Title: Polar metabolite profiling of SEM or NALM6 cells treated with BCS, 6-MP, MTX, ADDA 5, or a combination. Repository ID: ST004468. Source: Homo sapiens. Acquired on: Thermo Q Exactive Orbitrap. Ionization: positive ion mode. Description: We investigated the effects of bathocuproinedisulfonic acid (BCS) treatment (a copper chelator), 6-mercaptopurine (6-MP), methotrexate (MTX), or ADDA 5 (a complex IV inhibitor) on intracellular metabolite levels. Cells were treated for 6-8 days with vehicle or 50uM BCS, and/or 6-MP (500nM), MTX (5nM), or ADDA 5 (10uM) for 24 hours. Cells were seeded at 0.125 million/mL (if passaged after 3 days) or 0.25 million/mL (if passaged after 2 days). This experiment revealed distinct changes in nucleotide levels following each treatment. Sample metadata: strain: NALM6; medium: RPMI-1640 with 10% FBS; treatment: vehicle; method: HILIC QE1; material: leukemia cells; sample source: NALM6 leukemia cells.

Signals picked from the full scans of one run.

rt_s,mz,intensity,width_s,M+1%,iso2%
104,101.034,1.3e5,29,-,-
104,242.175,9.7e4,29,-,-
104,180.174,6.8e4,11,-,-
106,360.362,9.5e4,21,-,-
106,144.076,9.3e4,39,-,-
106,346.310,5.3e4,15,-,-
108,278.120,1.4e5,67,-,-
108,328.175,1.0e5,36,-,-
108,398.178,9.0e4,33,-,-
109,271.095,2.4e5,45,-,-
109,120.065,2.2e5,45,-,-
109,428.384,1.6e5,44,-,-
109,314.341,1.2e5,18,-,-
111,625.518,5.9e5,10,40,-
111,749.530,5.5e5,21,-,-
111,603.534,5.3e5,13,41,-
111,909.544,4.8e5,10,49,-
111,537.191,4.7e5,18,-,-
111,876.558,4.7e5,14,46,-
111,885.546,4.5e5,13,78,-
111,297.134,4.0e5,88,-,-
111,930.424,3.9e5,8,-,-
111,878.571,3.9e5,16,-,-
111,605.550,3.8e5,16,62,-
111,786.526,3.7e5,16,35,-
111,943.419,3.0e5,11,60,-
111,575.502,2.9e5,8,-,-
111,810.525,2.3e5,10,-,-
111,884.543,2.2e5,6,-,-
111,419.113,2.1e5,63,-,-
111,865.577,2.1e5,10,84,-
111,522.251,1.9e5,70,-,-
111,599.503,1.9e5,8,-,-
111,396.163,1.6e5,18,-,-
111,928.588,1.6e5,6,-,-
111,601.518,1.6e5,6,-,-
111,448.232,1.5e5,8,-,-
111,227.183,1.3e5,45,-,-
111,311.258,1.3e5,8,-,-
111,130.159,1.1e5,37,-,-
112,852.557,2.8e5,14,-,-
112,883.605,2.7e5,13,65,-
112,313.273,1.5e5,8,-,-
112,280.100,1.5e5,37,-,-
112,784.510,1.5e5,8,-,-
112,863.563,1.4e5,11,-,-
112,289.248,1.1e5,10,-,-
116,654.331,4.8e5,13,41,-
116,695.358,3.6e5,11,-,-
116,776.551,3.4e5,18,-,-
116,676.301,2.1e5,8,-,-
116,239.139,1.8e5,63,-,-
117,796.582,7.9e5,11,58,-
117,538.519,7.2e5,13,46,-
117,674.286,6.9e5,10,33,-
117,792.553,6.9e5,19,60,-
117,885.367,4.1e5,11,-,-
117,449.148,4.1e5,10,-,-
117,664.456,3.8e5,26,-,-
117,828.551,2.4e5,11,-,-
117,822.598,2.1e5,8,-,-
117,112.087,1.8e5,52,-,-
117,824.614,1.7e5,8,-,-
117,90.176,1.5e5,6,-,-
119,692.557,7.8e5,11,53,-
119,742.573,7.7e5,11,41,-
119,87.398,7.4e5,13,-,-
119,84.619,7.4e5,11,-,-
119,84.285,7.3e5,13,-,-
119,453.368,7.0e5,11,-,-
119,794.567,7.0e5,18,56,-
119,754.535,6.6e5,16,53,-
119,882.603,6.4e5,16,-,-
119,820.619,6.4e5,13,67,-
119,818.636,6.1e5,13,53,-
119,466.175,5.8e5,11,-,-
119,798.597,5.5e5,11,58,-
119,87.511,5.3e5,13,-,-
119,800.614,5.2e5,13,41,-
119,450.306,5.1e5,10,-,-
119,778.572,5.1e5,18,-,-
119,818.602,5.1e5,11,54,-
119,742.536,5.1e5,18,58,-
119,84.283,5.0e5,11,-,-
119,690.540,4.9e5,10,-,-
119,81.506,4.9e5,14,-,-
119,86.951,4.9e5,11,-,-
119,822.634,4.9e5,13,58,-
119,90.066,4.5e5,13,-,-
119,89.842,4.4e5,11,-,-
119,716.522,3.8e5,18,60,-
119,520.508,3.8e5,11,-,-
119,87.623,3.7e5,10,-,-
119,87.175,3.7e5,11,-,-
119,87.509,3.6e5,11,-,-
119,406.999,3.6e5,10,-,-
119,780.588,3.5e5,16,-,-
119,86.950,3.4e5,14,-,-
119,84.396,3.3e5,13,-,-
119,81.504,3.2e5,11,-,-
119,466.091,3.1e5,6,-,-
119,438.972,3.0e5,10,-,-
119,536.502,3.0e5,8,-,-
119,89.840,3.0e5,10,-,-
119,90.065,2.9e5,13,-,-
119,378.968,2.8e5,8,-,-
119,785.651,2.7e5,11,-,-
119,81.618,2.7e5,8,-,-
119,79.841,2.6e5,11,-,-
119,82.955,2.4e5,8,-,-
119,90.178,2.3e5,6,-,-
119,89.954,2.1e5,8,-,-
119,87.063,2.1e5,10,-,-
119,892.976,2.0e5,8,-,-
119,408.007,1.8e5,11,-,-
119,87.174,1.8e5,10,-,-
119,87.062,1.7e5,8,-,-
119,87.735,1.5e5,8,-,-
120,720.551,7.7e5,11,51,-
120,420.331,6.4e5,61,-,-
120,237.112,6.3e5,11,-,-
120,209.117,6.2e5,10,-,-
120,462.966,6.1e5,11,-,-
120,255.122,5.9e5,10,-,-
120,804.552,5.8e5,19,59,-
120,731.605,4.9e5,13,-,-
120,700.571,4.5e5,14,-,-
120,732.582,4.4e5,14,-,-
120,465.343,4.1e5,10,-,-
120,293.174,3.9e5,13,-,-
120,297.242,3.0e5,8,-,-
120,354.336,3.0e5,26,-,-
120,802.593,3.0e5,11,-,-
120,306.125,2.7e5,8,-,-
120,425.010,2.6e5,6,-,-
120,439.353,2.4e5,8,-,-
120,409.280,2.4e5,8,-,-
120,824.577,1.8e5,6,-,-
120,650.438,1.6e5,8,-,-
122,352.320,6.8e5,16,-,-
122,675.543,6.5e5,11,-,-
122,532.084,6.4e5,10,-,-
122,502.040,6.0e5,11,-,-
122,776.579,5.6e5,8,-,-
122,254.211,5.5e5,8,-,-
122,269.210,5.2e5,11,-,-
122,295.190,5.0e5,11,-,-
122,862.625,4.7e5,18,46,-
122,689.558,4.5e5,18,-,-
122,387.192,4.4e5,8,-,-
122,78.174,4.3e5,13,-,-
122,221.117,3.9e5,6,-,-
122,811.666,3.3e5,13,-,-
122,549.977,3.3e5,8,-,-
122,861.616,3.2e5,10,-,-
122,336.325,3.2e5,22,-,-
122,690.506,3.1e5,11,-,-
122,267.195,2.9e5,11,-,-
122,344.206,2.9e5,10,-,-
122,487.099,2.8e5,10,-,-
122,78.173,2.8e5,11,-,-
122,526.293,2.7e5,8,-,-
122,729.589,2.3e5,10,-,-
122,528.308,2.3e5,6,-,-
122,115.075,2.3e5,18,-,-
122,740.556,2.3e5,13,-,-
122,265.179,2.1e5,10,-,-
122,477.379,2.0e5,6,-,-
122,78.286,2.0e5,8,-,-
122,330.263,1.9e5,10,-,-
124,277.200,6.0e5,10,-,-
124,243.684,5.6e5,10,-,-
124,272.221,5.5e5,11,-,-
124,473.083,5.2e5,10,-,-
124,294.227,4.6e5,10,-,-
124,343.187,4.0e5,11,-,-
124,482.323,4.0e5,11,-,-
124,401.341,3.9e5,13,-,-
124,354.248,3.8e5,8,-,-
124,331.001,3.8e5,6,-,-
124,255.159,3.7e5,11,-,-
124,305.268,3.7e5,6,-,-
124,312.325,3.4e5,10,-,-
124,291.252,3.3e5,8,-,-
124,680.521,3.2e5,10,-,-
124,251.200,2.9e5,10,-,-
124,237.184,2.9e5,11,-,-
124,278.094,2.8e5,8,-,-
124,368.263,2.8e5,8,-,-
124,730.572,2.7e5,14,-,-
124,464.283,2.5e5,6,-,-
124,238.089,2.2e5,63,-,-
125,85.076,7.8e5,6,-,-
125,120.102,2.1e5,13,-,-
125,302.232,2.1e5,13,-,-
127,114.037,7.1e5,10,-,-
127,373.061,5.5e5,8,-,-
127,293.195,5.5e5,10,-,-
127,378.987,4.4e5,10,-,-
127,485.358,4.2e5,10,-,-
